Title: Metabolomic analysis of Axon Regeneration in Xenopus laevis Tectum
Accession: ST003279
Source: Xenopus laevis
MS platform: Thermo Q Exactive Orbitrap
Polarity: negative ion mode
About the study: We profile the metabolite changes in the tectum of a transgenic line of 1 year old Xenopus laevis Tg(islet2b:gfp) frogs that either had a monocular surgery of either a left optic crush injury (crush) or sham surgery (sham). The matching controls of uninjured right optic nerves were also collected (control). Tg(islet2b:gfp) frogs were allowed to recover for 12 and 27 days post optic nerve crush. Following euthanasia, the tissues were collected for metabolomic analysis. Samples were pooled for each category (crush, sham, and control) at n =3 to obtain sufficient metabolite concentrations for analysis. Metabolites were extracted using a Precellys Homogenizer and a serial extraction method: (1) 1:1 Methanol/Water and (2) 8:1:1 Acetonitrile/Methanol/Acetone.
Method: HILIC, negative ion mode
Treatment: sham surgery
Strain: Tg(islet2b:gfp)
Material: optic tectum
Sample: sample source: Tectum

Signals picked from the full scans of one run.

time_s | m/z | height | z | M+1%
111 | 164.8356 | 9.6e5 | - | -
111 | 139.0012 | 7.3e5 | - | -
111 | 148.0067 | 6.4e5 | - | -
111 | 136.8611 | 5.9e5 | - | -
111 | 158.9904 | 5.8e5 | 1 | 3
111 | 421.2275 | 5.8e5 | 1 | 21
111 | 190.9282 | 5.5e5 | - | -
111 | 212.9791 | 5.3e5 | - | -
111 | 259.8168 | 5.1e5 | - | -
111 | 138.8594 | 4.3e5 | - | -
111 | 345.1840 | 4.3e5 | 1 | 13
111 | 209.8336 | 4.1e5 | - | -
111 | 187.1068 | 3.7e5 | - | -
111 | 82.9707 | 3.6e5 | - | -
111 | 264.1359 | 3.2e5 | - | -
111 | 224.8269 | 3.0e5 | - | -
112 | 91.0025 | 3.7e7 | 1 | 2
114 | 112.9845 | 1.6e6 | - | -
115 | 91.0024 | 8.2e6 | - | -
117 | 91.0025 | 6.4e7 | - | -
117 | 172.0873 | 4.0e7 | - | -
117 | 112.9845 | 6.6e6 | - | -
117 | 132.8669 | 3.9e6 | - | -
117 | 134.8640 | 1.7e6 | - | -
117 | 80.9737 | 1.2e6 | - | -
117 | 162.8384 | 1.2e6 | - | -
117 | 158.9904 | 8.5e5 | 1 | 3
117 | 107.9928 | 3.4e5 | - | -
117 | 139.0011 | 3.3e5 | - | -
117 | 164.8355 | 3.1e5 | - | -
120 | 91.0024 | 8.0e7 | 1 | 1
120 | 137.0081 | 3.2e5 | - | -
122 | 172.0876 | 1.1e8 | 1 | 11
122 | 197.8077 | 2.3e7 | 1 | 2
122 | 195.8107 | 1.9e7 | 1 | 2
122 | 112.9847 | 1.1e7 | - | -
122 | 134.8647 | 4.9e6 | - | -
122 | 241.7582 | 4.3e6 | - | -
122 | 286.0816 | 4.2e6 | 1 | 13
122 | 178.8149 | 4.0e6 | - | -
122 | 208.0646 | 3.1e6 | 1 | 11
122 | 214.1350 | 2.9e6 | 1 | 13
122 | 243.7555 | 2.7e6 | 1 | 1
122 | 235.0839 | 2.5e6 | 1 | 10
122 | 186.1034 | 2.5e6 | 1 | 12
122 | 176.8169 | 2.3e6 | - | -
122 | 200.1192 | 2.2e6 | 1 | 13
122 | 160.8415 | 2.2e6 | 1 | 3
122 | 201.8019 | 2.1e6 | - | -
122 | 239.7606 | 2.1e6 | 1 | 2
122 | 136.8623 | 1.4e6 | - | -
122 | 205.8395 | 1.3e6 | - | -
122 | 207.8367 | 1.3e6 | - | -
122 | 180.8127 | 1.3e6 | - | -
122 | 155.8736 | 1.2e6 | - | -
122 | 165.0007 | 1.2e6 | 1 | 3
122 | 193.8154 | 1.1e6 | - | -
122 | 255.8226 | 9.1e5 | - | -
122 | 257.8197 | 8.6e5 | - | -
122 | 222.7649 | 7.5e5 | - | -
122 | 164.8356 | 6.3e5 | - | -
122 | 224.7630 | 5.8e5 | - | -
122 | 139.0012 | 5.3e5 | - | -
122 | 252.0147 | 5.0e5 | 1 | 11
122 | 156.0562 | 4.6e5 | - | -
122 | 212.9791 | 4.6e5 | - | -
122 | 187.8607 | 4.2e5 | - | -
122 | 157.8719 | 4.2e5 | - | -
122 | 209.8337 | 4.1e5 | - | -
122 | 189.8578 | 3.2e5 | - | -
122 | 285.7083 | 3.2e5 | - | -
122 | 126.9215 | 3.2e5 | - | -
123 | 91.0010 | 5.0e5 | - | -
123 | 91.0008 | 4.6e5 | - | -
125 | 91.0024 | 8.7e7 | - | -
125 | 134.0463 | 1.3e6 | 1 | 5
128 | 134.8639 | 8.1e5 | - | -
128 | 160.8412 | 6.4e5 | - | -
129 | 91.0024 | 3.6e8 | 1 | 2
129 | 82.9706 | 1.4e6 | - | -
129 | 190.9279 | 3.0e5 | - | -
131 | 91.0024 | 4.5e8 | 1 | 2
133 | 135.0748 | 5.6e5 | - | -
134 | 91.0024 | 5.9e8 | 1 | 2
134 | 218.0932 | 1.1e7 | 1 | 16
134 | 134.0462 | 3.9e6 | 1 | 6
134 | 162.8383 | 6.6e5 | - | -
134 | 172.0918 | 4.9e5 | - | -
135 | 186.1031 | 1.9e6 | - | -
135 | 180.0521 | 1.2e6 | - | -
135 | 286.0812 | 1.1e6 | 1 | 13
135 | 173.0844 | 9.1e5 | - | -
135 | 148.0065 | 5.4e5 | - | -
135 | 155.8733 | 4.1e5 | - | -
135 | 174.0940 | 3.9e5 | - | -
135 | 248.0401 | 3.1e5 | - | -
136 | 91.0024 | 4.3e8 | 1 | 3
136 | 195.8104 | 9.5e6 | - | -
136 | 112.9845 | 6.8e6 | - | -
136 | 214.1346 | 2.3e6 | - | -
136 | 137.0082 | 2.3e6 | - | -
136 | 421.2271 | 6.1e5 | - | -
136 | 260.1406 | 5.3e5 | - | -
136 | 172.0833 | 5.1e5 | - | -
136 | 232.1090 | 4.0e5 | - | -
137 | 158.9902 | 6.3e5 | - | -
138 | 91.0024 | 6.3e8 | - | -
139 | 134.0462 | 3.8e6 | - | -
139 | 114.0163 | 1.7e6 | - | -
140 | 91.0103 | 5.3e5 | - | -
141 | 82.9707 | 2.4e6 | - | -
141 | 89.0232 | 7.7e5 | - | -
141 | 88.0027 | 5.5e5 | - | -
141 | 75.0075 | 5.4e5 | - | -
142 | 91.0024 | 6.1e8 | - | -
142 | 80.9736 | 7.3e6 | - | -
142 | 190.9279 | 1.3e6 | - | -
144 | 195.8104 | 5.8e6 | - | -
144 | 90.9977 | 3.2e5 | - | -
145 | 105.0181 | 8.3e5 | - | -
145 | 91.0253 | 3.5e5 | - | -
146 | 80.9736 | 5.4e6 | - | -
146 | 181.0360 | 3.1e5 | - | -
147 | 91.0024 | 5.8e8 | 1 | 0
147 | 132.8668 | 2.3e6 | - | -
147 | 134.8639 | 1.4e6 | - | -
147 | 134.8650 | 9.5e5 | - | -
147 | 173.0843 | 9.3e5 | - | -
147 | 172.0834 | 6.5e5 | - | -
147 | 174.0940 | 5.3e5 | - | -
147 | 172.0908 | 5.1e5 | - | -
147 | 82.9529 | 3.8e5 | - | -
147 | 156.0557 | 3.5e5 | - | -
151 | 135.0302 | 3.8e6 | - | -
152 | 172.0872 | 9.9e7 | 1 | 10
152 | 195.8104 | 1.0e7 | - | -
152 | 214.1346 | 2.8e6 | - | -
152 | 200.1189 | 2.3e6 | - | -
152 | 186.1031 | 2.2e6 | 1 | 13
152 | 165.0004 | 5.6e5 | - | -
152 | 90.9790 | 4.3e5 | - | -
152 | 232.1090 | 4.3e5 | - | -
152 | 162.8382 | 3.8e5 | - | -
152 | 156.0558 | 3.5e5 | - | -
152 | 198.8080 | 3.4e5 | - | -
152 | 84.0078 | 3.2e5 | - | -
154 | 82.9529 | 4.7e5 | - | -
155 | 91.0024 | 5.8e8 | - | -
155 | 137.0082 | 2.1e6 | - | -
155 | 181.0361 | 1.7e6 | - | -
156 | 136.0335 | 4.5e5 | - | -
157 | 91.0024 | 6.3e8 | - | -
157 | 80.9736 | 5.2e6 | - | -
157 | 190.9279 | 1.2e6 | - | -
157 | 82.9529 | 7.3e5 | - | -
157 | 164.1016 | 6.1e5 | - | -
159 | 80.9736 | 4.3e6 | - | -
159 | 181.0361 | 2.7e6 | - | -
159 | 105.0181 | 1.6e6 | - | -
159 | 90.9932 | 7.1e5 | - | -
159 | 91.0258 | 4.4e5 | - | -
162 | 91.0024 | 5.6e8 | - | -
162 | 135.0302 | 1.1e7 | 1 | 6
162 | 181.0361 | 3.5e6 | 1 | 7
163 | 91.0024 | 5.8e8 | - | -
163 | 218.0932 | 1.4e7 | 1 | 12
163 | 195.8104 | 9.3e6 | - | -
163 | 173.0844 | 1.0e6 | - | -
163 | 82.9529 | 9.5e5 | - | -
163 | 235.0836 | 9.3e5 | - | -
163 | 132.8668 | 9.0e5 | - | -
163 | 193.8151 | 6.7e5 | - | -
163 | 148.0065 | 5.6e5 | - | -
163 | 260.1407 | 5.1e5 | 1 | 16
163 | 165.0004 | 4.8e5 | - | -
163 | 246.1248 | 4.3e5 | - | -
163 | 201.1223 | 3.5e5 | - | -
163 | 391.1893 | 3.5e5 | - | -
165 | 91.0024 | 6.1e8 | - | -
165 | 80.9736 | 3.6e6 | - | -
166 | 255.8222 | 5.3e5 | - | -
166 | 257.8193 | 4.9e5 | - | -
167 | 91.0112 | 9.7e5 | - | -
167 | 90.9929 | 6.5e5 | - | -
167 | 91.0254 | 3.8e5 | - | -
168 | 92.0059 | 1.3e7 | - | -
168 | 90.9982 | 6.3e5 | - | -
169 | 181.0361 | 2.7e6 | - | -
169 | 186.1031 | 2.0e6 | - | -
169 | 90.9793 | 3.6e5 | - | -
169 | 91.0102 | 3.5e5 | - | -
170 | 178.9767 | 3.3e5 | - | -
171 | 91.0024 | 6.5e8 | 1 | 0
171 | 80.9736 | 4.8e6 | - | -
171 | 91.9976 | 2.1e6 | - | -
171 | 190.9279 | 1.0e6 | - | -
171 | 135.0748 | 7.2e5 | - | -
171 | 107.9927 | 7.0e5 | - | -
172 | 105.0181 | 2.3e6 | - | -
173 | 91.0024 | 5.3e8 | 1 | 0
